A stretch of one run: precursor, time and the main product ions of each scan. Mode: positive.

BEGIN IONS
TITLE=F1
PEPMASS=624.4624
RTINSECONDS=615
137.095 38
185.153 999
186.156 142
202.072 41
221.157 30
262.128 30
313.276 48
317.233 30
411.337 33
500.216 30
503.239 36
531.245 47
532.240 34
550.260 38
551.266 49
559.233 38
577.254 31
581.313 113
582.307 43
621.263 33
622.279 36
624.469 515
END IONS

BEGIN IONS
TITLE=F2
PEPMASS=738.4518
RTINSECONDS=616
132.092 26
155.039 24
171.139 24
178.122 23
309.289 42
357.226 23
386.264 22
419.140 23
472.355 25
571.376 45
676.436 27
706.428 27
708.445 71
709.450 41
710.435 38
734.509 22
735.440 46
735.950 35
736.351 26
736.446 32
736.549 30
738.457 999
END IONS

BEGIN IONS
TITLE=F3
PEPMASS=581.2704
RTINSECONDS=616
184.073 47
229.149 52
421.232 55
449.232 80
475.245 68
476.219 222
477.222 103
477.269 46
478.222 46
521.205 52
522.258 71
534.223 54
535.231 53
549.247 360
550.253 300
550.336 44
551.253 67
562.292 78
577.274 45
578.281 59
579.290 135
581.275 999
END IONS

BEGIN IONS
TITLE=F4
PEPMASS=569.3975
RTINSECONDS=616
109.100 28
161.021 58
161.097 26
208.169 28
238.104 30
267.074 27
284.266 28
291.191 41
293.281 33
309.275 26
375.245 112
376.259 29
377.214 30
377.284 26
455.224 42
456.212 37
468.249 30
566.254 43
566.299 38
567.256 39
567.341 91
569.401 999
END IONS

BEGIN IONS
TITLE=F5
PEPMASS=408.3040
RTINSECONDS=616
109.103 44
121.105 57
143.098 66
173.094 132
180.084 342
181.094 69
190.113 70
227.142 78
230.134 97
231.135 221
232.139 44
309.230 59
342.189 42
374.223 85
375.281 46
384.878 67
391.333 85
405.309 92
406.318 75
408.309 999
END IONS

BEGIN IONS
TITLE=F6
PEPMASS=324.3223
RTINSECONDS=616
74.963 40
91.053 94
147.117 47
171.162 66
180.082 73
199.135 46
247.244 81
252.124 74
254.245 56
265.249 129
279.232 43
283.266 63
292.153 67
322.307 161
324.325 999
END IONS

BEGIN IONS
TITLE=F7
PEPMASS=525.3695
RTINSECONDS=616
122.102 30
149.053 37
153.165 40
154.120 34
225.075 50
243.082 26
261.155 30
315.205 32
317.170 146
331.216 29
364.222 37
365.192 30
366.201 49
419.269 74
420.283 31
439.282 58
461.281 37
466.286 28
492.284 32
523.318 102
523.369 75
525.374 999
END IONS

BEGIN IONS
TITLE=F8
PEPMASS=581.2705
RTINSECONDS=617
421.238 44
435.213 34
449.229 79
450.241 46
464.213 34
466.235 46
476.219 117
477.225 59
478.228 35
503.241 40
521.207 33
521.252 80
522.258 64
537.277 70
549.249 316
550.250 217
551.253 64
552.270 51
553.275 64
578.277 54
579.290 48
581.274 999
END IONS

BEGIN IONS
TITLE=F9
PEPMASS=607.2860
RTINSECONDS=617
185.153 404
186.157 48
447.217 38
459.221 22
460.223 52
461.233 43
462.236 44
473.229 26
489.267 21
506.225 26
506.272 30
519.237 22
533.254 185
534.257 103
535.269 138
536.272 92
537.277 24
550.261 24
578.251 33
579.288 23
605.275 53
607.290 999
END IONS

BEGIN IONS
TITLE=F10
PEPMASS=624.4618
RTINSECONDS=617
185.153 999
186.157 117
223.135 34
471.292 38
475.245 39
487.229 36
503.243 68
522.301 44
549.231 37
549.283 48
550.257 53
552.277 36
553.277 40
559.234 77
581.312 150
582.314 90
604.458 40
607.299 34
621.269 97
622.276 39
622.371 80
624.468 604
END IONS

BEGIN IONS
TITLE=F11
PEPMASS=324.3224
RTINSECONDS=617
95.085 41
97.101 51
121.103 64
139.116 55
151.149 59
153.129 48
156.141 94
157.100 55
163.144 41
170.123 62
170.151 42
180.079 52
181.155 66
213.177 86
247.243 88
263.275 103
265.252 155
266.247 57
283.262 42
305.243 73
322.312 44
324.325 999
END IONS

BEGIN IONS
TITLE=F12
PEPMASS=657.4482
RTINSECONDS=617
199.121 88
207.104 60
329.071 71
437.750 61
448.239 60
493.397 61
494.263 72
521.135 92
543.267 66
551.278 55
553.270 142
555.290 58
596.161 73
639.430 72
642.855 61
654.296 232
654.449 120
654.750 73
655.172 65
655.309 82
655.413 93
657.452 999
END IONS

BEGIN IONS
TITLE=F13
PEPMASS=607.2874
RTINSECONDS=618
185.152 91
186.157 19
447.216 13
460.225 26
461.231 34
462.234 25
489.261 16
505.221 8
506.229 15
506.261 15
519.237 14
520.237 11
533.255 175
534.257 106
535.269 140
536.273 55
537.273 11
550.256 20
551.261 10
578.253 11
579.288 9
607.292 999
END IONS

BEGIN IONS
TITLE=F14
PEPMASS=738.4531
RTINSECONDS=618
111.080 8
137.097 6
159.122 6
177.164 6
221.155 6
385.275 11
442.269 6
495.383 7
513.346 6
541.370 6
572.396 6
679.480 12
706.443 9
707.437 7
708.448 57
709.445 25
710.445 10
711.459 7
711.533 12
711.616 6
736.446 11
738.459 999
END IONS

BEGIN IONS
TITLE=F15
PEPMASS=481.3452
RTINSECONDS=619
109.028 50
110.865 54
179.073 46
181.169 61
243.137 52
311.293 55
323.140 92
324.158 53
353.204 35
425.378 40
479.331 41
479.381 34
481.348 999
END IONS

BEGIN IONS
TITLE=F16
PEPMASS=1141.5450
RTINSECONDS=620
533.255 52
534.261 27
535.270 999
536.273 301
537.275 70
607.292 389
608.295 181
609.292 31
END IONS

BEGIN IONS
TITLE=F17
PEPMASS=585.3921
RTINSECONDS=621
111.078 19
137.097 21
170.060 10
180.083 47
185.154 13
190.127 11
195.139 10
206.099 14
221.152 11
232.116 11
284.294 11
316.171 13
427.265 17
492.291 10
550.251 14
551.265 13
554.275 10
555.270 11
582.280 104
583.283 39
583.401 12
585.397 999
END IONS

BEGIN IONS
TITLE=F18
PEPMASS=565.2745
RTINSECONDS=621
185.154 743
186.158 112
247.241 71
265.251 275
266.252 73
283.262 180
284.271 81
447.220 75
449.231 156
450.236 83
456.220 77
460.228 131
461.236 87
477.229 110
522.262 81
533.253 303
534.258 134
538.286 87
547.509 67
548.505 70
563.268 81
565.280 999
END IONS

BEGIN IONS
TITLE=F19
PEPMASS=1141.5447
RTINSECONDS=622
533.252 94
534.260 37
535.270 999
536.273 399
537.274 109
607.290 708
608.297 218
609.296 83
610.307 55
1139.720 54
END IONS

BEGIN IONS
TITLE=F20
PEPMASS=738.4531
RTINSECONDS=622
679.475 9
680.477 7
706.432 11
707.436 6
708.446 53
709.448 22
710.453 8
711.535 13
712.540 7
738.460 999
END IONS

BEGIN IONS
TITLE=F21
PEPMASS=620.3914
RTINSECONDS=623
137.097 443
169.120 350
170.060 336
180.085 834
185.154 336
192.082 350
195.135 370
206.098 333
232.119 260
233.095 223
258.132 248
326.174 223
460.258 336
463.213 451
492.294 526
524.311 250
533.251 225
550.254 999
551.265 303
588.378 255
595.253 320
618.439 285
END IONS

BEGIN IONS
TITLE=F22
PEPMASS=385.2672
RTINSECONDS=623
105.071 681
106.073 131
122.095 157
149.080 163
159.118 248
169.101 143
171.117 131
187.149 271
199.156 317
211.150 279
213.165 224
218.152 195
257.192 134
272.194 151
329.248 178
337.262 143
338.344 233
350.301 131
365.321 393
366.327 201
383.331 999
385.273 358
END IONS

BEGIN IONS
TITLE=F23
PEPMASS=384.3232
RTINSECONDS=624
100.075 85
105.071 328
106.073 101
112.138 74
121.110 70
122.094 288
148.078 74
160.197 80
163.151 80
169.101 105
175.147 114
183.142 74
189.166 112
199.147 72
211.151 118
218.150 79
239.173 76
246.182 141
365.320 213
367.279 88
367.324 93
384.328 999
END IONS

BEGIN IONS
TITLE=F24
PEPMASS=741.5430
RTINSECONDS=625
137.099 8
204.140 9
215.136 10
236.108 9
255.214 9
381.300 9
401.302 9
559.430 10
639.288 11
708.437 27
709.449 10
710.473 8
711.454 9
711.540 70
712.547 18
722.548 8
738.460 376
739.461 176
741.550 999
END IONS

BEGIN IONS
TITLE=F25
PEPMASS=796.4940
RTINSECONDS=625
177.094 21
184.076 70
199.163 34
264.168 27
269.253 21
291.155 25
292.059 21
313.274 55
458.323 20
475.328 21
601.425 23
629.416 29
637.480 27
695.398 26
737.511 23
737.547 36
766.495 58
780.193 20
793.473 34
794.444 21
794.541 32
796.501 999
END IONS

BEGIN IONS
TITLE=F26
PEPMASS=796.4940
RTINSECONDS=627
155.103 10
180.085 14
184.071 19
185.077 10
199.168 9
205.093 9
206.097 10
206.148 8
207.094 11
275.135 9
313.273 30
363.214 8
372.195 11
616.724 8
625.440 8
630.420 11
637.470 9
764.483 8
766.490 36
767.501 20
793.528 8
796.501 999
END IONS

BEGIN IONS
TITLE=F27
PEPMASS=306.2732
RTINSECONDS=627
105.067 105
107.086 108
121.103 123
131.086 53
133.102 70
135.116 97
149.093 75
161.100 87
163.145 60
171.122 74
175.145 143
189.085 67
231.210 71
235.171 55
235.222 70
241.194 54
242.193 57
259.208 161
260.213 110
263.198 102
304.298 216
306.277 999
END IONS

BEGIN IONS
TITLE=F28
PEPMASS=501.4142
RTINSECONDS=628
121.066 42
145.097 89
151.073 82
226.116 60
263.070 106
309.298 50
398.387 56
427.817 63
472.234 63
483.333 40
484.360 39
486.177 43
499.373 86
499.455 44
501.420 999
END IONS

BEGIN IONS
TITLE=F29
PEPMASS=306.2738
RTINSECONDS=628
119.088 95
121.099 116
129.071 54
135.090 81
147.120 120
149.129 59
157.106 78
163.146 229
185.130 58
209.164 59
215.186 66
233.146 75
241.191 108
259.207 225
260.204 100
304.297 447
306.277 999
END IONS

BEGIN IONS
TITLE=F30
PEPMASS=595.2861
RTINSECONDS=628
105.069 60
175.077 67
284.298 75
292.296 67
313.280 60
339.291 96
449.233 72
451.207 63
476.213 105
477.228 113
493.253 63
521.250 98
522.248 86
523.267 104
524.265 63
538.255 71
549.245 627
550.253 188
551.256 132
567.299 79
577.492 64
595.290 999
END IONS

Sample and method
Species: Cyanobacteria
MS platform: maXis
Study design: A crude extract library of field-collected marine cyanobacteria from Panama and the Red Sea, profiled by LC-MS/MS for natural product discovery. Each run is a different field collection, with no designed comparison between groups.
Preparation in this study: Crude extracts of field-collected cyanobacteria analysed by LC-MS/MS on a Bruker maXis instrument.
Sample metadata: method: maXis LC-MS/MS; material: field-collected marine cyanobacteria crude extract
Dataset: Marine Cyanobacteria of Panamanian and Red Sea Origin
